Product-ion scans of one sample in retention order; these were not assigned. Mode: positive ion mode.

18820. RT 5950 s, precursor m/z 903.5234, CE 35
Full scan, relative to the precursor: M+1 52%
419.4847|118  437.3399|49  451.6910|39  453.4254|102  471.3778|1000  496.4091|549  497.4175|250  539.6870|69  557.5428|340  575.4984|922  635.4593|173  693.6457|106  703.4615|86  721.5390|138  739.4510|190  797.6642|44  802.8622|39  818.8150|45  856.8604|48  867.4948|135  884.6508|187  885.5484|251

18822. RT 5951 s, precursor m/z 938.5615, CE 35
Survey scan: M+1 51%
417.3712|195  418.3867|129  449.3299|64  569.4423|113  605.2253|76  609.0770|55  685.2878|64  686.7645|54  703.6151|69  727.8054|84  739.1811|263  750.6517|57  786.2496|135  866.1382|66  878.0784|67  878.9094|110  879.9669|119  885.5190|74  893.6566|108  903.2942|1000  919.7014|147  920.6328|222

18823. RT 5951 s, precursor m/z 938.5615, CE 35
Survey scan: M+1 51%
575.3832|27  721.5677|28  739.5186|64  885.4072|40  903.3859|1000

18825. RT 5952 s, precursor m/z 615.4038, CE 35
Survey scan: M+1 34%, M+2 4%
180.9742|38  207.0904|39  233.2205|47  247.2165|58  285.1258|39  288.2317|46  299.3490|42  363.2834|38  364.3280|44  377.1950|39  378.3561|64  429.3246|76  430.4313|156  448.4195|50  498.6635|40  555.9564|39  558.4562|230  559.4987|81  580.5013|71  581.5362|60  598.5258|1000  599.4791|256

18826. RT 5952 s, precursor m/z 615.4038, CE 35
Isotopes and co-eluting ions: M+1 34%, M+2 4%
221.1360|57  233.2393|38  247.2610|58  261.2341|83  273.1649|39  285.3412|39  299.2224|61  363.1696|42  377.4479|56  389.3459|49  429.3701|236  430.4246|45  445.4553|46  447.2949|65  497.4162|42  513.3784|37  523.2980|51  539.4346|38  557.4903|152  558.3853|67  597.4889|1000  598.4886|304

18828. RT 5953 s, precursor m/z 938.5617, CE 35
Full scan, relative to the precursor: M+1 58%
417.2695|353  431.1021|173  433.0309|182  557.6422|153  594.8171|115  595.8325|118  607.4788|162  656.6516|187  657.7144|163  681.8200|153  684.8286|132  721.6542|168  803.8554|176  811.3259|237  856.5238|176  867.4908|143  891.1496|229  893.2032|331  894.0650|250  903.3393|1000  919.5862|689  920.5962|955

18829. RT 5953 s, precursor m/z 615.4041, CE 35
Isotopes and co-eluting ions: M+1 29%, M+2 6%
221.2121|62  233.2095|37  247.1745|43  261.2205|82  273.1954|37  275.2964|40  285.2238|36  287.2842|56  299.2021|63  369.2559|37  377.3058|37  389.4109|56  429.3986|166  443.4183|39  447.4827|43  513.5153|37  523.5338|58  539.3938|44  557.5828|174  579.5475|60  583.3146|42  597.4124|1000

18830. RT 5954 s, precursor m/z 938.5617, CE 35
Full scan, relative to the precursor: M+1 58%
471.4479|20  739.5073|63  885.3881|59  903.4529|1000

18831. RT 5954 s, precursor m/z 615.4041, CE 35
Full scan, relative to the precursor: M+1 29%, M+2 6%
221.1943|38  233.1666|43  261.1863|31  299.3241|31  378.4121|45  390.2726|48  391.3970|37  429.4004|44  430.3534|154  446.4412|49  448.3154|61  497.2441|29  498.3477|39  506.2471|38  514.4030|35  525.4108|35  558.4368|231  559.4333|53  580.4087|54  581.5497|41  598.4841|1000  599.4632|206

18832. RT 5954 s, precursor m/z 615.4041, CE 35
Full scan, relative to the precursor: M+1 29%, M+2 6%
221.1466|89  233.1191|61  247.1060|47  261.3045|100  275.2779|49  285.1819|45  299.3053|74  311.3618|59  363.2873|65  364.2943|48  389.2852|52  429.3774|237  430.4182|84  445.4847|46  447.0918|71  497.5433|61  539.5034|49  557.4734|203  558.5875|89  579.4769|58  597.4586|1000  598.4667|470

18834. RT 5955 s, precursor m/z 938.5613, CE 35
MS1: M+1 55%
351.1400|93  417.1884|307  431.2392|154  432.2615|113  441.1443|137  464.4543|101  485.9995|134  591.7133|90  597.4279|121  611.5626|141  626.3666|163  721.7675|109  739.3121|108  826.7516|187  853.6340|133  863.6481|105  885.2700|185  901.7692|218  903.1932|1000  903.8460|734  919.7730|373  920.9899|370

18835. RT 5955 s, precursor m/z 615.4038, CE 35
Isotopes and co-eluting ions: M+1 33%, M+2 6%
221.2218|53  247.1170|35  261.2331|53  273.2888|33  285.2698|33  299.2932|50  311.2753|54  351.2872|38  363.3386|42  377.2762|44  389.2751|44  391.3195|32  415.2819|34  429.4458|233  447.4279|37  497.3272|37  509.2852|39  523.3496|52  539.4767|48  557.5333|176  579.3149|44  597.4195|1000

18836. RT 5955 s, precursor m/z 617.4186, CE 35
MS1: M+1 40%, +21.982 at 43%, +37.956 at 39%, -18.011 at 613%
221.2202|68  311.2930|43  364.3678|44  377.2502|43  378.2772|48  389.4111|56  390.3788|62  391.3132|80  430.4135|141  446.7697|47  448.3853|49  498.5099|67  514.5732|39  540.5570|78  557.3886|53  558.4948|436  559.5322|95  571.3703|48  580.7078|41  581.5775|50  598.4550|1000  599.5139|386

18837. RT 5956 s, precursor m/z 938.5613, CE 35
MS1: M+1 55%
721.4277|31  739.5040|72  885.5473|36  903.3543|1000

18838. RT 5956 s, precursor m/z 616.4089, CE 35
221.1712|60  261.1881|66  285.1683|45  299.2043|59  311.1738|45  329.3013|41  364.4155|43  365.3306|41  371.0939|43  377.3552|66  389.2907|47  429.3467|167  430.3384|77  445.2666|49  447.3264|74  509.5037|44  523.3776|57  557.5058|167  558.5125|66  579.4083|77  597.5058|1000  598.5098|402

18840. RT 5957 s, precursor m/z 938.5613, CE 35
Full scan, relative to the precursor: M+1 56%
417.1136|279  431.9244|64  515.2427|64  593.8245|64  609.5181|133  625.9958|63  640.2032|85  685.5093|76  739.6782|156  752.4350|73  781.7803|62  788.8194|71  833.5324|67  852.4092|69  879.6303|65  885.0051|128  893.6314|141  901.8279|78  903.4384|1000  909.7498|92  919.7198|383  920.7635|101

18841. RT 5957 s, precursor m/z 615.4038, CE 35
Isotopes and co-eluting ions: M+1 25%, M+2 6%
221.0329|49  247.2965|49  261.2628|65  273.2014|35  285.2011|47  287.2284|42  311.2001|35  363.3041|62  377.3203|56  389.3356|60  429.4445|247  441.4792|29  445.4189|44  447.3781|56  497.5226|46  523.4141|35  539.4249|37  555.5609|32  557.4318|182  579.6874|37  596.8378|116  597.4921|1000

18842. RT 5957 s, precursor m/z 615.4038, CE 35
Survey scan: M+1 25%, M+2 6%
273.2213|40  285.2440|33  311.2342|45  312.3803|40  339.3405|33  349.3009|42  364.3389|42  391.3333|38  418.3689|33  429.3332|80  430.4178|199  447.4387|34  522.6420|38  524.4248|32  540.5107|59  556.5807|32  557.4548|56  558.5349|187  559.6208|68  580.3560|94  598.4489|1000  599.4714|255

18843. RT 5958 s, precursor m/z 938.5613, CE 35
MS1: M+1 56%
471.4046|22  721.5648|25  738.7171|23  739.5817|69  885.3401|68  903.3589|1000  921.6501|20

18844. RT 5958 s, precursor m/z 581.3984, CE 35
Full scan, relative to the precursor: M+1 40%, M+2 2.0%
209.2000|71  247.1750|84  251.2944|58  261.2696|54  269.2802|77  273.3030|69  299.2764|131  311.2922|88  335.2470|54  363.3196|57  373.4019|73  395.4382|132  412.6756|56  413.3696|304  441.5096|59  481.3951|97  505.4864|119  521.5275|61  523.5456|167  525.4350|58  539.5674|93  563.4769|1000

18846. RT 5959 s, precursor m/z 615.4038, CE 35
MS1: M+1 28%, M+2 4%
209.0736|34  221.2589|36  233.2153|35  247.2625|50  261.1856|57  285.0831|40  299.2697|46  351.3812|54  363.3987|34  377.3442|50  389.3260|68  411.3918|33  429.5136|176  447.5190|35  497.3828|33  509.4051|43  513.3674|37  523.2988|52  539.4468|63  557.4276|166  579.4355|45  597.4689|1000

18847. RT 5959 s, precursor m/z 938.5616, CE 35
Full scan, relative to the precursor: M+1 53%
417.1553|439  418.2703|141  435.1904|130  471.1170|123  561.1992|168  593.4560|186  609.2062|133  657.4769|120  686.1946|143  752.1420|138  759.6728|124  765.5236|193  789.4760|125  875.4374|197  885.5372|198  892.1707|322  893.8777|164  901.5330|143  903.5742|1000  919.5865|602  920.4477|581  922.1758|132

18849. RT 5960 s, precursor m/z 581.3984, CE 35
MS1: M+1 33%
207.2372|52  247.1587|74  251.1961|52  259.3137|48  269.2854|56  299.2308|66  311.2558|72  313.3297|57  373.3207|68  383.4041|45  413.3565|247  441.4468|51  463.4954|69  481.4807|105  483.4061|43  487.4517|49  489.3874|46  505.4738|79  523.4515|167  539.5740|62  545.4847|54  563.4315|1000

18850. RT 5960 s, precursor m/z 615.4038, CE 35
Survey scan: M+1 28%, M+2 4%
247.2855|42  261.3089|55  273.2439|46  275.2548|52  299.3040|55  311.2516|42  323.3420|40  353.3539|50  363.2980|44  364.3300|62  371.2972|39  377.3597|56  429.3264|193  430.4001|78  447.2427|48  497.3450|47  539.5394|53  557.3803|225  558.5510|83  579.5165|59  597.4653|1000  598.5602|458

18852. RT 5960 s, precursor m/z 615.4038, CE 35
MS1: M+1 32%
195.1219|38  209.1762|36  221.1278|55  222.9830|35  247.1850|39  261.1665|63  285.2466|44  287.2818|48  299.2120|47  311.2722|55  351.3464|37  371.3240|41  377.3076|73  389.3690|42  429.4319|211  447.4031|36  497.2289|35  539.5027|54  557.5615|199  579.5015|58  596.8282|136  597.4656|1000

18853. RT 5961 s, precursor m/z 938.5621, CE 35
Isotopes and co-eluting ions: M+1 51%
417.2074|536  418.3063|101  431.3431|97  462.1185|94  493.0466|94  657.6414|82  685.4315|104  699.5456|135  739.5557|97  767.5964|117  773.6780|134  804.7748|126  811.4666|83  848.4269|79  885.0815|124  891.5398|175  892.8383|194  895.0135|114  902.7113|88  903.5378|1000  919.5920|366  920.3155|280

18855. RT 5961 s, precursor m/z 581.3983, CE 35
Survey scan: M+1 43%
269.2169|106  275.1468|64  287.2402|61  299.2374|118  311.1721|115  335.3309|59  373.3975|69  383.2955|59  395.3889|172  409.3001|57  413.3654|332  427.4362|57  479.5336|66  481.4724|148  487.5338|80  497.4974|65  505.5057|153  521.5545|77  523.4510|144  539.4668|118  563.0187|320  563.6240|1000

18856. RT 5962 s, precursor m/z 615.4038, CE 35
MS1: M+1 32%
209.1326|53  221.0483|65  233.1772|45  247.2162|67  261.2495|92  275.2301|41  285.2611|52  311.1702|55  353.2726|36  377.3882|63  407.2252|43  429.3690|205  430.3752|45  447.4434|57  509.3376|46  539.5309|41  557.5971|170  558.5226|67  579.4478|49  580.4614|39  597.4850|1000  598.4254|473

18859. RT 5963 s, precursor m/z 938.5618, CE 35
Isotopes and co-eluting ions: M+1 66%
323.3409|65  343.3712|120  417.3001|207  433.2971|135  435.4874|88  489.2672|75  494.0386|64  575.7885|85  607.3801|111  739.6163|244  749.7563|69  763.5836|70  770.8782|68  787.1055|94  816.5607|80  891.9830|67  901.4377|120  903.3007|1000  904.0029|188  919.4606|236  920.2885|189  922.0140|85

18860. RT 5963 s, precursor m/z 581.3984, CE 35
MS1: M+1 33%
207.1374|51  209.0988|60  223.2420|50  247.1905|78  261.1497|49  269.2494|76  277.2726|56  287.3413|47  299.2186|102  317.1859|53  335.2324|70  373.3324|67  395.3568|116  413.4595|277  463.5218|62  481.3961|113  505.4372|137  521.3490|74  523.4483|146  539.4535|99  562.6751|119  563.5045|1000

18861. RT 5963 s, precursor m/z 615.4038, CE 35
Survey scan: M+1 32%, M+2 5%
181.0470|35  223.1061|44  231.2708|34  247.2958|50  289.0913|44  299.2092|81  327.1289|38  365.4042|49  378.3384|55  387.3184|36  429.2512|68  430.3502|173  431.4791|39  448.2839|49  515.5052|70  525.4156|38  557.6766|64  558.5236|359  559.5058|85  580.3890|75  598.4691|1000  599.5790|328

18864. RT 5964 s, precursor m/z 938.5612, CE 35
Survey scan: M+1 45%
417.3470|242  418.4501|104  554.6398|94  567.2911|65  575.6137|72  607.3531|76  617.4849|113  628.6059|76  635.2452|80  676.6684|112  685.6729|70  687.1066|60  717.1880|63  739.4445|178  749.4511|97  826.5352|64  867.8397|130  879.7994|89  893.6647|100  903.4083|1000  919.5555|410  920.6462|69

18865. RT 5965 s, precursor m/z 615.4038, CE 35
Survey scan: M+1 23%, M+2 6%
221.0334|62  233.1784|41  247.2648|36  261.1805|43  273.1726|31  285.3396|32  287.2587|44  299.0801|33  311.2131|34  351.3009|36  363.2534|60  364.2760|36  429.4159|156  447.3776|46  497.4146|48  509.4408|35  523.3770|52  539.4465|39  557.5663|179  578.9917|38  579.6121|43  597.4141|1000

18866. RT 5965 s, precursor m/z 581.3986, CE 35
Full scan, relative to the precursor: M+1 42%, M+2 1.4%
235.2393|58  247.2013|47  251.1621|51  261.2989|51  269.2410|56  273.2546|54  299.2749|76  311.3539|85  335.3942|47  339.1682|49  373.3376|66  395.3219|141  413.4542|268  463.5245|52  481.4412|104  489.5637|53  505.3934|122  521.5074|58  523.3994|123  539.5750|70  545.3864|67  563.4346|1000

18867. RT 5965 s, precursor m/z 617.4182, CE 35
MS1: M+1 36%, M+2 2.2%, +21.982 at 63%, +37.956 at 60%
247.1702|48  262.8951|36  275.1085|35  285.2079|53  291.2911|39  362.3309|56  364.4222|42  377.4445|42  378.2624|35  380.3845|37  391.2173|55  430.4191|155  431.3055|43  445.3460|39  457.4094|47  523.7068|36  557.9728|50  558.6057|230  559.4326|82  581.5713|54  598.4485|1000  599.5000|477

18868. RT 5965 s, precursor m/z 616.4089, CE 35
221.1420|69  233.0018|44  247.2213|50  261.2686|58  287.2304|50  299.3426|51  353.3579|51  377.4218|49  389.1321|62  429.4163|220  430.4027|67  447.4374|46  497.4632|62  509.3883|48  523.4608|52  539.4824|53  555.5865|46  557.4351|225  558.4363|83  579.5648|66  597.4910|1000  598.4691|437

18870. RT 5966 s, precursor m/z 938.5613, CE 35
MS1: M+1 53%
307.1593|94  417.1805|199  418.4934|251  431.0252|184  464.2072|125  507.6687|94  587.3347|112  609.6801|131  611.6849|122  635.3751|185  684.7591|92  714.7972|129  739.1492|256  775.5365|183  792.9550|108  881.3004|93  885.1299|101  893.1032|93  903.0191|683  903.6498|1000  919.5483|512  920.6705|360

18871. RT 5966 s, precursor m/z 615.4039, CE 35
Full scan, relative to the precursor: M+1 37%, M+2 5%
221.0310|61  261.2566|57  263.2750|47  287.1229|46  299.3135|56  331.3649|51  363.3533|57  377.3347|47  389.3756|71  429.3519|144  445.2900|65  447.2706|61  455.4037|50  463.3185|64  464.4069|76  539.3376|61  557.5524|379  579.5789|100  583.3444|71  596.5431|184  597.4372|1000  598.3340|48

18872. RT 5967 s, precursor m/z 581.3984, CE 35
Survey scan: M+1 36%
209.0869|44  221.1534|43  247.1990|67  269.2123|77  273.3142|48  275.2221|44  299.2859|83  311.1713|93  333.3093|58  335.2913|53  373.2974|58  395.4855|92  413.3474|297  461.4337|44  479.4866|54  481.5539|94  487.4349|47  505.5272|101  523.5414|147  539.6122|81  545.4415|44  563.5233|1000

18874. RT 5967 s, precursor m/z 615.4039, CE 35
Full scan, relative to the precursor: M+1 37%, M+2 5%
221.2072|80  247.1378|58  261.2837|58  273.2744|66  285.1646|52  287.3322|54  299.2825|92  311.1078|51  363.1788|61  377.4040|50  389.4489|76  429.3450|174  430.4592|65  445.3807|45  447.3168|58  509.4454|47  539.4178|72  557.4119|180  558.4064|91  579.5931|60  597.4593|1000  598.5546|444

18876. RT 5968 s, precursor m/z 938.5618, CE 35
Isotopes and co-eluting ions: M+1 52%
389.1977|46  417.3513|96  435.0474|47  453.4653|72  471.2795|59  533.1396|54  703.8139|58  721.6192|56  739.5275|224  826.9084|68  850.8137|48  866.5121|53  877.6992|52  885.0609|109  885.7177|53  891.6059|86  894.4224|52  901.7803|68  902.9376|257  903.5926|1000  919.6511|327  920.8941|195

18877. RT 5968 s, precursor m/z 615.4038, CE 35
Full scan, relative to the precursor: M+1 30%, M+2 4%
221.1180|45  233.1798|32  247.1564|37  261.2154|61  287.2178|29  299.3195|45  351.2490|45  363.2427|34  377.3495|38  389.3978|42  429.3605|177  445.4838|29  446.8718|30  447.4977|28  463.3518|32  464.4172|37  497.4751|30  521.4517|32  539.3471|30  557.5090|145  579.4908|47  597.3829|1000

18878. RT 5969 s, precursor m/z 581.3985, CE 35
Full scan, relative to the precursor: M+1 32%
221.2063|72  235.2937|72  261.2823|65  269.3205|78  287.2762|79  299.2131|76  311.3345|95  313.2471|66  335.3332|58  351.2783|59  355.3988|65  363.3792|73  373.4092|78  395.4523|171  413.3761|413  439.3956|63  481.5220|111  505.4421|103  523.4863|215  539.5135|123  563.0029|134  563.6215|1000

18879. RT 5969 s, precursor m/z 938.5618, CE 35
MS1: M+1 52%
471.3851|37  557.6337|23  575.4968|37  721.4683|42  739.4223|120  885.5168|87  903.3968|1000

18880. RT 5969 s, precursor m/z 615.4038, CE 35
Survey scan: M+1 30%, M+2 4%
221.1556|79  238.1286|38  262.3033|38  285.1281|39  337.4031|38  349.1981|40  363.2865|37  376.4229|40  390.4536|45  391.2834|46  412.3416|39  429.4341|76  430.4341|65  448.4459|47  497.5372|35  524.4643|42  558.4714|213  559.4556|105  580.6369|36  581.4691|39  598.4061|1000  599.4638|488

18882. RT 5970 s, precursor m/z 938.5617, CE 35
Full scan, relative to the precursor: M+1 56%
416.8937|74  417.5035|31  431.2701|37  471.2337|49  557.5518|45  575.4878|37  683.4144|31  703.4476|39  721.5984|66  739.4733|166  814.4595|32  823.9131|33  853.7013|32  867.8660|50  884.5745|46  885.6530|116  902.7059|162  903.5454|1000  909.5842|33  919.3687|100  920.0977|69  921.0302|80

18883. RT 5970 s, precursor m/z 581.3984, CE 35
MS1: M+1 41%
195.1855|61  223.1793|44  261.3086|54  269.2285|63  287.3030|66  299.3102|83  311.3041|102  329.2315|53  335.2693|71  339.3784|45  373.4377|48  395.3973|158  413.3813|239  439.3736|60  441.4409|49  481.4980|94  487.5219|48  505.4694|117  523.5899|125  539.4719|77  545.4301|53  563.4608|1000

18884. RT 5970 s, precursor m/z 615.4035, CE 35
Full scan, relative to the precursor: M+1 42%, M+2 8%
221.1514|72  247.1237|36  261.1854|64  287.2173|41  299.2694|35  319.1853|41  353.2708|65  377.3732|74  389.4020|50  415.1794|41  429.3533|193  445.2179|39  447.2783|65  463.3997|46  464.3430|42  523.5838|43  539.5107|57  557.5296|269  568.4158|36  579.4673|60  596.6407|133  597.4307|1000

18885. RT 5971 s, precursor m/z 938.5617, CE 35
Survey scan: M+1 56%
471.4133|45  557.5091|31  575.5369|44  703.4666|23  721.5102|52  739.5209|134  885.3737|124  902.8562|118  903.4686|1000

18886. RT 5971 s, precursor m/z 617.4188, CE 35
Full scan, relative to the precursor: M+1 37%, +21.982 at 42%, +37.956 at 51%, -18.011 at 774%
220.9721|60  235.2296|40  261.2992|52  262.2091|40  273.3192|43  299.2935|60  364.3942|72  378.2283|70  429.4940|119  430.3194|142  431.3774|92  515.9164|44  557.4055|46  558.4363|443  559.6063|115  571.3699|40  574.6742|74  580.5942|59  581.6049|56  589.5558|75  598.4832|1000  599.4684|422

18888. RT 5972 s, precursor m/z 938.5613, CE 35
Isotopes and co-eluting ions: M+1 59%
417.2161|61  432.6960|49  434.8395|33  471.5363|58  521.3094|37  575.4298|64  588.8163|32  613.4116|45  635.3361|76  655.8632|47  703.5082|46  739.4440|302  865.6756|38  879.0657|39  879.6938|48  885.5007|156  902.7444|205  903.5270|1000  905.5354|34  910.4952|43  919.8958|118  920.5742|90

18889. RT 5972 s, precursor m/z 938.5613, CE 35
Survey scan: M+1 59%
471.4459|44  557.6512|23  575.5919|44  721.4865|51  739.0200|25  739.6208|104  885.6394|76  903.3797|1000

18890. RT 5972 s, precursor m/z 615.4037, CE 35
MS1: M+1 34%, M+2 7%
194.9123|42  221.1131|41  247.2849|33  261.1356|60  275.2666|34  287.1315|66  299.3012|44  349.2706|37  365.3643|37  377.2729|63  391.2923|32  411.4224|32  429.3211|151  447.4350|69  497.4832|46  509.3807|35  523.4904|51  539.3920|67  557.4270|123  579.5053|62  596.8261|125  597.5001|1000

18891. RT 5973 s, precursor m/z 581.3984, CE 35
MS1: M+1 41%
195.0965|54  209.0919|62  221.0921|65  269.3159|69  271.2574|59  273.1902|52  287.1563|58  299.1941|109  311.2242|116  313.2507|49  335.3028|56  357.3928|67  363.2827|62  373.3391|77  395.3123|122  413.3738|321  479.4651|52  481.5051|103  505.4345|119  523.4990|150  539.5977|106  563.4291|1000

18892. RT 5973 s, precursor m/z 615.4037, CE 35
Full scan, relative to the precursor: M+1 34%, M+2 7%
209.1901|41  222.2348|40  233.2099|60  275.1099|51  286.1352|57  377.9008|46  429.4565|87  430.4958|139  446.4468|59  447.3217|67  448.3825|58  479.4299|43  525.5186|45  540.5720|45  543.2827|40  557.5616|63  558.5062|286  559.4304|95  580.4262|49  581.5132|43  598.4935|1000  599.4658|551

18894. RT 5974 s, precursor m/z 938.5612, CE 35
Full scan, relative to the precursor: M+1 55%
417.2166|47  431.1599|35  433.2770|35  453.3387|62  471.5143|70  557.5812|63  575.6271|83  627.5283|26  655.8080|34  721.5295|37  739.4324|141  740.9330|24  804.4428|48  867.7893|40  879.6423|29  885.2533|144  885.9264|35  891.8369|24  901.5798|87  903.4016|1000  919.5515|73  920.4724|35

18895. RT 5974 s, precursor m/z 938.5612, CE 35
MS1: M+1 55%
471.4277|31  575.4944|36  721.5598|43  739.4916|127  885.4167|92  903.4020|1000

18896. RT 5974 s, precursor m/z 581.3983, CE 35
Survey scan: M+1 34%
195.1238|56  211.1962|57  221.1424|65  235.2695|58  247.2071|70  269.2119|79  299.2957|89  311.2398|79  335.3251|75  373.4582|74  395.4471|158  411.4737|56  413.3901|278  441.4123|57  481.3890|90  487.4197|54  497.4943|51  505.4946|119  523.4608|148  539.5416|74  545.4430|51  563.4379|1000

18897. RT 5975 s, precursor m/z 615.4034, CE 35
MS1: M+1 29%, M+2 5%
209.1455|45  221.1265|57  233.2274|39  245.0014|36  261.1241|52  287.2679|35  364.4385|36  369.4248|43  377.2309|50  389.2929|73  415.2697|38  429.4961|193  445.4496|49  447.5417|92  483.3923|38  539.5524|45  555.4914|39  557.5696|262  579.2897|60  596.5666|141  597.4837|1000  598.4646|48

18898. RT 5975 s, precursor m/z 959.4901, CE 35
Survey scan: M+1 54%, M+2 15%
471.3466|271  527.3625|223  795.5483|1000  940.5195|51

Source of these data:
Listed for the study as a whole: Petroselinum crispum, blank sample
Instrument: LTQ-FT (Thermo Fisher Scientific)
Sample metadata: organism: Petroselinum crispum; cultivar: Paramount; tissue: shoot; treatment: cultivation shelf grown
Data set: LC-MS analysis of parsley
Repository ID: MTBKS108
